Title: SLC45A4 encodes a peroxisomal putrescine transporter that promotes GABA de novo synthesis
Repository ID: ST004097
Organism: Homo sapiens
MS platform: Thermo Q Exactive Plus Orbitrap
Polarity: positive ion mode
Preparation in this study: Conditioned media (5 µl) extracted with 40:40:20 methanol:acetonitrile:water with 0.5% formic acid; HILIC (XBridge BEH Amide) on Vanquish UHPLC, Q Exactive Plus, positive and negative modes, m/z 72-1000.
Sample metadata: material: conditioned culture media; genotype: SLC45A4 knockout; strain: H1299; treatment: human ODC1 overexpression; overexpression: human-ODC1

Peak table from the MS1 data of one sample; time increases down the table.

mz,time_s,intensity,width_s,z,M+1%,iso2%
584.977,371,1.5e5,4,-,-,-
912.954,371,1.3e5,4,-,-,-
202.994,371,1.3e5,2,-,-,-
302.974,371,1.1e5,2,-,-,-
934.968,371,3.0e5,6,-,-,-
674.945,371,2.9e5,2,-,-,-
583.999,371,2.9e5,7,-,-,-
797.460,371,2.8e5,6,-,-,-
574.911,371,2.6e5,9,-,-,-
720.015,371,2.6e5,4,-,-,-
826.481,371,2.5e5,5,-,-,-
960.963,371,2.5e5,6,-,-,-
686.925,371,2.2e5,10,-,-,-
458.970,371,2.1e5,8,-,-,-
543.998,371,2.1e5,9,-,-,-
724.988,371,2.1e5,6,-,-,-
748.004,371,1.9e5,4,-,-,-
830.953,371,1.8e5,5,-,-,-
338.990,371,1.7e5,5,-,-,-
190.003,371,1.5e5,9,-,-,-
920.463,371,1.4e5,5,-,-,-
486.976,371,1.4e5,2,-,-,-
433.290,371,1.4e5,3,-,-,-
313.235,371,1.3e5,6,-,-,-
74.921,371,1.2e5,5,-,-,-
299.009,371,1.0e5,5,-,-,-
498.973,371,9.8e4,4,-,-,-
228.992,371,2.9e5,11,-,-,-
244.910,371,2.3e5,7,-,-,-
756.955,371,1.1e5,4,-,-,-
732.497,372,3.1e5,5,2,75,-
838.461,372,2.1e5,7,-,-,-
350.793,372,2.0e5,1,-,-,-
891.443,372,1.8e5,7,-,-,-
404.973,372,1.8e5,3,-,-,-
229.025,372,1.4e5,11,-,-,-
263.985,372,1.1e5,14,-,-,-
599.993,372,2.2e5,9,-,-,-
271.981,372,2.0e5,12,-,-,-
845.024,372,2.0e5,6,-,-,-
748.950,372,1.9e5,8,-,-,-
993.008,372,1.9e5,4,-,-,-
704.981,372,1.6e5,10,-,-,-
859.971,372,1.6e5,5,-,-,-
386.077,372,1.5e5,2,-,-,-
284.948,372,1.2e5,8,-,-,-
786.986,372,1.2e5,2,-,-,-
754.999,372,1.2e5,3,-,-,-
569.937,372,9.5e4,2,-,-,-
416.987,372,2.7e5,9,-,-,-
622.977,372,2.5e5,9,-,-,-
643.487,372,1.2e5,3,-,-,-
984.924,372,1.0e5,2,-,-,-
540.973,373,3.1e5,9,-,-,-
707.946,373,2.7e5,7,-,-,-
461.995,373,2.4e5,9,-,-,-
768.439,373,2.2e5,8,-,-,-
561.485,373,2.1e5,3,-,-,-
809.440,373,2.1e5,7,-,-,-
777.969,373,2.0e5,6,-,-,-
847.991,373,2.0e5,5,-,-,-
727.438,373,2.0e5,7,-,-,-
715.955,373,1.8e5,4,-,-,-
408.960,373,1.5e5,8,-,-,-
697.914,373,2.8e5,9,-,-,-
949.987,373,2.7e5,6,-,-,-
645.435,373,2.2e5,2,-,-,-
498.990,373,2.1e5,9,-,-,-
351.210,373,2.1e5,2,-,-,-
608.966,373,2.1e5,11,-,-,-
436.013,373,2.0e5,8,-,-,-
502.941,373,1.9e5,2,-,-,-
802.018,373,1.8e5,5,-,-,-
739.417,373,1.6e5,2,-,-,-
377.946,373,1.4e5,8,-,-,-
691.998,373,1.1e5,3,-,-,-
132.003,373,2.8e5,11,-,-,-
590.994,373,2.7e5,11,-,-,-
656.913,373,2.1e5,7,-,-,-
666.946,373,2.1e5,8,-,-,-
832.899,373,2.0e5,7,-,-,-
251.953,373,1.8e5,14,-,-,-
104.009,373,1.2e5,15,-,-,-
902.922,374,2.6e5,8,-,-,-
510.938,374,2.5e5,10,-,-,-
147.998,374,2.2e5,17,-,-,-
602.949,374,2.2e5,8,-,-,-
646.912,374,2.2e5,12,-,-,-
879.462,374,2.1e5,5,-,-,-
690.939,374,1.2e5,2,-,-,-
432.717,374,1.1e5,4,-,-,-
623.954,374,2.5e5,7,-,-,-
592.939,374,2.4e5,4,-,-,-
326.957,374,2.2e5,8,-,-,-
686.436,374,2.0e5,8,-,-,-
739.907,374,1.9e5,6,-,-,-
435.988,374,1.6e5,7,-,-,-
604.954,374,1.4e5,4,-,-,-
301.141,374,1.4e5,3,-,-,-
580.994,374,1.3e5,8,-,-,-
